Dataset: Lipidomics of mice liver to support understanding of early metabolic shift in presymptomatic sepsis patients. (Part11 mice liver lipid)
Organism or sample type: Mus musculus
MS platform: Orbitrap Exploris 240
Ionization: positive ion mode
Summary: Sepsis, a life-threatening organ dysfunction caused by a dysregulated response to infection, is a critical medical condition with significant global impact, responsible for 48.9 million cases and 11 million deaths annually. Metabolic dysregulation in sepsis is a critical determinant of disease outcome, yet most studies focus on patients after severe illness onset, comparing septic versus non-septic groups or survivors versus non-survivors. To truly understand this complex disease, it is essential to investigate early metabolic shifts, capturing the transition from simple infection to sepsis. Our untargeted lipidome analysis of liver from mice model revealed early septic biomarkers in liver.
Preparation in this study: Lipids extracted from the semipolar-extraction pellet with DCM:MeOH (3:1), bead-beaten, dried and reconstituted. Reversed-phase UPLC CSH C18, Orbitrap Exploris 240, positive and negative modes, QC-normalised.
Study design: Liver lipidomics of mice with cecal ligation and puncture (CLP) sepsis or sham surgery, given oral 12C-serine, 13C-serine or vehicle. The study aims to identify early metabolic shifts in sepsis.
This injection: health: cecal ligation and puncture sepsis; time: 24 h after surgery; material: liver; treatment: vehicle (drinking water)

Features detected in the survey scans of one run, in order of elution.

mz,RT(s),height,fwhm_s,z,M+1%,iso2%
760.235,627,2.5e5,10,-,-,-
440.358,627,2.1e5,6,-,-,-
774.602,628,1.8e6,10,1,50,-
650.572,628,1.7e6,24,-,-,-
1203.972,628,1.5e6,12,1,86,34
203.086,628,1.4e6,9,-,-,-
852.507,628,1.3e6,14,1,58,-
337.274,628,7.9e5,8,-,-,-
1182.792,628,6.3e5,8,2,104,-
890.282,628,4.6e5,8,-,-,-
331.248,628,3.5e5,14,-,-,-
784.584,628,3.4e5,13,-,-,-
371.101,628,3.0e5,14,-,-,-
540.450,628,2.7e5,8,-,-,-
1007.286,628,2.6e5,7,-,-,-
745.621,629,2.0e6,8,-,-,-
839.217,629,1.4e6,10,-,-,-
850.624,629,1.0e6,8,-,-,-
1019.217,629,9.7e5,12,-,-,-
627.534,629,6.8e5,10,1,52,-
1032.315,629,5.5e5,12,-,-,-
782.567,629,5.1e5,11,-,-,-
1060.347,629,5.1e5,12,-,-,-
634.539,629,4.5e5,8,-,-,-
227.449,629,3.4e5,8,-,-,-
1012.304,629,3.3e5,10,-,-,-
574.491,629,3.1e5,10,-,-,-
1042.336,629,1.8e6,12,1,78,-
745.557,629,1.6e6,10,1,33,-
787.528,629,1.1e6,10,-,-,-
591.499,629,8.5e5,10,-,-,-
964.252,629,7.7e5,7,1,62,73
813.522,629,7.3e5,16,-,-,-
963.252,629,6.6e5,9,-,-,-
999.180,629,6.4e5,10,1,73,-
299.062,629,5.8e5,9,-,-,-
836.529,629,4.6e5,12,-,-,-
311.258,629,4.5e5,9,-,-,-
268.978,629,4.1e5,10,-,-,-
1193.781,629,3.7e5,7,-,-,-
236.168,629,3.5e5,15,-,-,-
250.075,629,2.6e5,3,-,-,-
249.826,629,2.3e5,8,-,-,-
751.562,630,1.7e6,9,1,29,-
841.644,630,1.7e6,12,1,67,24
999.153,630,9.0e5,10,1,85,-
359.029,630,7.5e5,10,-,-,-
249.576,630,2.3e5,8,-,-,-
1040.333,631,1.8e6,13,-,-,-
573.488,631,1.1e6,8,-,-,-
1059.348,631,9.8e5,10,-,-,-
1021.216,631,8.7e5,13,1,68,-
999.425,631,8.5e5,10,1,81,-
638.563,631,6.5e5,14,-,-,-
942.477,631,4.3e5,14,-,-,-
1270.968,631,3.3e5,6,1,98,-
468.389,631,2.6e5,21,-,-,-
372.244,631,1.9e5,7,-,-,-
874.486,631,1.0e6,16,-,-,-
224.128,631,1.0e6,322,-,-,-
711.521,631,8.2e5,10,-,-,-
1171.301,631,6.7e5,8,2,127,-
778.588,631,6.4e5,6,-,-,-
1044.330,631,6.2e5,11,-,-,-
721.507,631,5.9e5,10,-,-,-
1401.999,631,5.5e5,7,-,-,-
355.070,631,5.3e5,10,-,-,-
1431.003,631,4.9e5,7,1,115,-
848.508,631,4.7e5,11,-,-,-
808.510,631,4.5e5,10,-,-,-
615.487,632,1.5e6,14,1,22,-
812.518,632,1.3e6,16,-,-,-
1025.300,632,5.3e5,13,-,-,-
285.010,632,3.6e5,9,-,-,-
790.488,632,2.7e5,8,-,-,-
1020.219,633,8.8e5,11,-,-,-
748.586,633,6.8e5,10,1,44,-
701.590,633,4.2e5,7,-,-,-
339.290,633,3.6e5,5,-,-,-
1342.926,633,2.1e6,7,1,86,45
1400.996,633,1.4e6,9,-,-,-
1275.927,633,9.5e5,10,1,89,-
842.476,633,4.6e5,10,-,-,-
1013.304,633,3.5e5,9,-,-,-
820.622,633,3.2e5,17,-,-,-
738.506,633,2.9e5,6,-,-,-
837.532,633,2.2e5,7,-,-,-
749.548,634,2.4e5,5,-,-,-
394.317,634,1.7e5,5,-,-,-
694.496,635,1.3e6,9,1,44,-
1370.957,635,6.6e5,7,1,121,-
1039.314,635,6.1e5,16,-,-,-
1006.238,635,3.8e5,6,1,65,-
849.509,635,2.9e5,6,-,-,-
851.521,635,2.6e5,5,-,-,-
1348.886,635,2.1e5,5,-,-,-
283.175,635,1.9e5,20,-,-,-
1254.992,635,3.2e5,9,-,-,-
424.363,635,1.8e5,18,-,-,-
1047.201,636,3.0e5,10,-,-,-
867.469,636,1.7e5,5,-,-,-
541.457,636,2.9e5,9,-,-,-
821.626,636,2.2e5,12,-,-,-
816.550,637,3.1e5,11,1,75,-
540.453,639,5.8e5,9,-,-,-
984.237,642,1.2e6,12,1,98,87
540.535,642,1.3e6,13,1,41,14
562.517,643,4.1e5,11,1,44,-
1013.264,643,1.9e5,10,1,89,53
1012.262,643,1.7e5,11,-,-,-
613.625,644,2.0e5,11,-,-,-
1023.635,648,2.5e5,12,1,74,-
807.572,648,2.2e5,17,-,-,-
824.616,649,5.2e5,15,1,57,-
258.098,649,2.3e5,79,-,-,-
1301.942,649,1.8e5,5,-,-,-
684.506,650,2.4e5,3,-,-,-
656.401,650,1.8e5,5,-,-,-
831.425,650,2.9e5,5,-,-,-
1025.637,650,1.9e5,11,-,-,-
722.597,650,1.9e5,13,-,-,-
790.612,651,3.0e5,17,-,-,-
1229.987,651,2.7e5,11,-,-,-
697.456,651,2.6e5,10,-,-,-
368.425,651,1.7e5,7,-,-,-
608.525,652,1.8e6,10,1,41,8
707.583,652,3.2e5,12,-,-,-
837.442,652,2.8e5,11,-,-,-
655.398,652,2.7e5,13,-,-,-
862.252,652,2.4e5,11,-,-,-
600.472,652,1.8e5,14,-,-,-
642.505,652,1.4e6,12,1,17,-
701.465,652,1.4e6,10,1,46,16
834.220,652,1.3e6,10,-,-,-
836.220,652,8.9e5,9,-,-,-
721.594,652,5.7e5,12,-,-,-
838.216,652,3.6e5,8,-,-,-
677.557,652,2.6e5,7,-,-,-
716.437,652,2.1e5,14,-,-,-
805.493,652,1.8e5,8,-,-,-
753.430,652,1.8e5,9,-,-,-
648.556,653,1.4e6,10,1,53,-
203.086,653,8.1e5,9,-,-,-
1362.064,653,4.7e5,6,-,-,-
236.168,653,3.1e5,13,-,-,-
603.536,653,2.5e5,11,-,-,-
705.583,653,2.3e5,10,-,-,-
687.480,653,2.0e5,5,-,-,-
899.411,653,1.7e5,11,-,-,-
678.549,654,8.9e5,9,1,44,-
769.455,654,6.3e5,11,1,48,-
707.482,654,5.7e5,9,-,-,-
683.503,654,5.6e5,12,1,54,-
834.600,654,5.4e5,13,-,-,-
851.492,654,3.8e5,12,-,-,-
822.636,654,3.3e5,10,-,-,-
227.448,654,2.1e5,9,-,-,-
1230.991,654,2.0e5,10,-,-,-
720.590,654,1.5e6,11,-,-,-
1489.104,654,1.1e6,7,-,-,-
835.219,654,1.0e6,11,-,-,-
706.578,654,6.4e5,12,-,-,-
837.218,654,5.4e5,10,-,-,-
829.508,654,3.9e5,12,-,-,-
818.647,654,2.9e5,10,-,-,-
1300.010,654,2.2e5,9,-,-,-
710.395,654,1.9e5,15,-,-,-
227.175,655,2.1e5,15,-,-,-
700.009,655,1.9e5,7,-,-,-
850.488,656,5.5e5,12,-,-,-
1361.061,656,4.1e5,7,-,-,-
641.538,656,2.1e5,8,-,-,-
1488.101,656,1.1e6,8,-,-,-
1046.202,656,7.4e5,26,1,56,-
1490.107,656,5.1e5,6,-,-,-
699.478,656,3.1e5,12,-,-,-
1102.265,656,2.9e5,22,-,-,-
650.567,656,2.5e5,12,-,-,-
823.641,656,1.7e5,11,-,-,-
817.643,657,6.0e5,9,-,-,-
835.604,657,2.7e5,10,-,-,-
1271.975,657,2.7e5,8,1,84,-
912.458,657,2.2e5,11,-,-,-
788.518,658,6.8e5,12,1,49,-
782.505,658,5.0e5,12,1,44,-
804.491,658,2.6e5,19,-,-,-
752.559,658,9.4e5,11,1,54,-
794.608,658,5.2e5,9,1,57,-
812.534,658,2.1e5,8,-,-,-
918.473,658,2.0e5,11,1,65,-
764.574,658,1.8e5,13,-,-,-
902.448,658,1.7e5,3,-,-,-
776.559,659,1.2e6,12,1,51,-
1044.204,659,6.6e5,27,-,-,-
675.567,659,5.7e5,14,-,-,-
734.571,659,3.4e5,12,1,58,-
792.551,659,2.0e5,8,-,-,-
1103.265,659,1.8e5,22,-,-,-
828.505,660,6.1e5,13,-,-,-
689.510,660,1.7e5,6,-,-,-
